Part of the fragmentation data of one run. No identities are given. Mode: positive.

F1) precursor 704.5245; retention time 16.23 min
184.0350 100
185.0192 18
186.0152 10
685.5720 10
686.5528 3

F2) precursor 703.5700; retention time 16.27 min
184.0462 100
185.0231 19
186.0619 3
684.5833 11
685.5748 5

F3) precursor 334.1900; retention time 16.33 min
97.0834 24
99.0678 10
101.0506 24
111.1403 10
113.1085 14
123.0908 8
127.1065 8
131.0237 5
139.1607 8
141.1781 14
149.1674 15
157.1756 22
167.1645 13
169.1572 20
181.1678 5
187.1342 10
201.2386 5
203.1765 7
215.1980 41
222.0002 6
225.2376 4
257.1002 5
274.2409 11
288.2563 7
289.2491 4
299.1980 17
316.2395 55
317.1488 100

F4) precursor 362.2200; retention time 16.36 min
95.1283 6
97.1123 15
99.0484 18
113.0399 16
115.1550 10
123.1262 10
135.1249 5
139.1361 7
157.1249 13
181.1798 7
184.1538 5
213.1415 6
215.1678 10
221.2729 5
232.0842 7
243.1637 12
260.2935 7
262.2961 5
285.2213 6
287.2101 5
295.2118 6
299.3372 9
302.1699 14
306.2744 5
318.2306 6
327.2319 19
344.4224 43
345.1992 100

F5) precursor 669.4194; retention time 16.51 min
283.2940 59
284.3408 20
293.1658 17
311.2641 99
312.3377 22
353.3154 14
365.1899 16
367.3456 15
379.2433 13
381.2914 15
395.1181 13
409.2792 14
423.4330 15
439.2296 13
467.3401 17
481.2502 14
483.3244 14
531.2885 22
537.3421 16
539.2278 47
565.2514 15
569.5704 16
581.3298 21
609.3431 20
611.4077 100
634.4224 14
651.5210 66
652.4545 23

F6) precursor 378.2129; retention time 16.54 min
95.0841 13
96.9901 31
99.0402 45
101.0476 25
109.1433 7
111.1297 18
113.0629 26
115.1122 39
123.1041 30
125.0682 7
127.0954 8
137.0513 12
141.0024 24
142.1261 9
155.0673 13
157.1473 40
196.2122 8
231.1708 7
248.2083 13
271.1932 10
318.1789 31
319.3243 7
332.2874 10
343.1971 37
359.2442 22
360.3264 100
361.2662 72
369.6819 8

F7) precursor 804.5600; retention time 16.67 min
184.0201 100
620.4788 4
621.5576 2
743.7884 5
744.5623 33
745.5316 15
786.6722 2
787.5886 5
804.5631 5

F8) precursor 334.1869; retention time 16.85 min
97.0536 28
99.0994 20
101.0977 24
109.0972 15
111.0415 9
113.0638 13
115.1204 18
123.0995 15
125.1257 6
127.1166 9
131.0365 9
139.0818 7
141.0854 12
149.0611 18
155.0841 12
157.0513 21
167.0785 14
169.1157 15
171.0783 23
187.2343 7
204.1730 7
215.1770 43
271.1602 5
274.1830 11
283.2517 6
298.9870 28
316.1880 65
317.1469 100

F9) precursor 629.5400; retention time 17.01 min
203.1771 4
204.2608 3
269.2289 7
270.2157 7
341.3536 87
342.3149 100
343.2841 13
344.2246 3
396.3395 2
629.5434 5

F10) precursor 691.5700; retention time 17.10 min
125.0002 4
184.0740 100
185.0776 26
186.0782 11

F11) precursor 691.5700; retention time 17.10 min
184.0463 100
185.0344 29
186.0440 8
592.5697 5
593.6454 5
672.6685 6
673.6089 11
691.5632 3

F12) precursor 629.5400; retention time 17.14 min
203.1945 4
204.1710 3
269.2692 7
270.2205 6
341.3702 83
342.3259 100
343.2958 22
344.2722 2
396.3260 2

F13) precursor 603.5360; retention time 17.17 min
133.1461 1
135.0873 2
137.1483 1
147.1584 1
149.1692 2
151.1380 1
161.1040 2
163.1079 3
165.1371 1
171.1062 1
175.2068 3
191.1420 1
203.1911 1
245.2113 3
249.1994 2
263.2155 13
265.2231 3
267.2360 7
283.3437 1
301.2743 2
319.2575 16
321.2747 1
341.3752 1
361.2460 1
529.5299 4
547.5172 2
585.4910 2
603.5421 100

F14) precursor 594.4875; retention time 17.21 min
184.0664 14
403.2980 3
409.2642 2
421.2107 2
435.2987 2
462.2747 4
463.3724 4
464.3455 6
476.2890 2
478.2805 2
479.2218 3
491.4291 3
517.4172 12
532.2792 3
533.2501 3
534.3201 8
535.4144 17
536.2893 7
548.6174 3
550.4504 3
558.5044 4
559.4691 10
575.6593 10
576.5355 38
577.3245 28
585.3475 7
586.0643 4
594.4938 100

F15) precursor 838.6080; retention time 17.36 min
184.1843 4
381.0013 3
476.4114 4
502.5217 8
511.5785 2
524.3542 4
526.5528 3
565.7811 6
584.4104 2
650.6215 2
653.6562 100
654.5537 2
655.5760 6
684.9203 3
692.6014 3
698.6600 4
751.7438 4
778.7855 27
779.8021 8
780.7494 68
802.6614 5
806.7078 7
820.6674 10
821.7688 3

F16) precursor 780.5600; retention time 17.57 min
184.0835 82
595.5635 3
596.5421 15
597.5750 5
719.8015 16
720.6033 100
721.5654 33

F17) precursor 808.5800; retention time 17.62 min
184.0910 100
185.0376 16
622.5298 2
623.5579 3
624.5587 9
747.6018 15
748.5646 82
749.5447 16

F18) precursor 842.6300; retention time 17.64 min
311.3378 2
464.3623 10
502.4306 8
503.5551 4
504.4142 4
538.4356 2
600.4151 12
657.6089 2
659.6195 10
712.0797 2
771.7361 2
781.9730 4
782.6458 8
783.5853 30
784.7086 38
794.1893 5
803.0907 3
804.6876 100
805.7100 30
806.5303 6
807.7515 4
810.7751 2
824.1243 3
824.8273 5
825.7114 4

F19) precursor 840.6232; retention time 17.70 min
184.0702 5
283.2698 4
311.3884 4
483.4669 3
502.3886 10
544.4545 4
560.5692 4
565.1934 4
570.3438 3
629.6673 4
654.7195 4
655.6054 13
657.6204 18
694.9168 4
709.6263 3
754.6719 3
755.4814 5
780.7647 29
781.5829 100
782.6486 69
783.4272 4
797.4642 4
804.6626 10
805.6846 8
808.5745 17
816.5126 3
822.5887 21
823.6718 5

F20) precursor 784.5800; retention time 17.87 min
184.0419 100
185.0186 16
186.0312 2
724.5482 14
725.5262 8

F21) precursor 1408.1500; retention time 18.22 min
685.6998 3
686.6882 3
703.7662 89
704.6465 100
705.5757 22
717.6902 4
718.6790 4
886.7576 57
887.7264 75
888.6965 18

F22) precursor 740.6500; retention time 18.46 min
184.0699 100
185.0444 20
186.0735 5
599.5713 2
710.8137 10
721.7017 12
722.7115 7

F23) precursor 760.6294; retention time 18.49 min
146.9824 12
184.0740 12
185.0777 3
537.5723 3
555.5833 2
577.5649 100
578.5685 8
701.5581 37
702.5640 3
760.6318 3

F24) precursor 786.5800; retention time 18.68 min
125.0002 4
184.0740 100
185.0776 39
186.0783 35
187.0817 6
645.4872 4

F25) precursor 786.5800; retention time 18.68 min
184.0418 100
185.0409 41
186.0382 35
187.0433 7
645.5976 14
743.5560 16

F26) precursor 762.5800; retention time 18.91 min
125.0003 5
184.0739 100
185.0775 45
186.0783 45
187.0816 10

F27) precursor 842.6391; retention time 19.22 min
138.9740 2
146.9823 38
184.0739 36
273.9842 2
303.0580 2
319.9278 3
409.2342 2
637.5208 14
651.8036 2
659.5031 100
702.4585 3
783.5011 11
819.0497 3

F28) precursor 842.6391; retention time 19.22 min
659.6677 15
783.5894 100
784.6570 54

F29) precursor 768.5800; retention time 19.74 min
184.0453 100
185.0550 22
186.0536 5
526.3361 4
527.3600 8
528.3368 3
709.4169 4

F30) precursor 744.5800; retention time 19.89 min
184.0597 100
185.0373 19
186.0305 4
502.3830 4
503.3741 7
504.3811 2

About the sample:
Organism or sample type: Homo sapiens
Mass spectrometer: LTQ Velos ETD
Material: blood plasma
Clinical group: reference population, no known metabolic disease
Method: LC-MS/MS lipidomics positive mode
Project: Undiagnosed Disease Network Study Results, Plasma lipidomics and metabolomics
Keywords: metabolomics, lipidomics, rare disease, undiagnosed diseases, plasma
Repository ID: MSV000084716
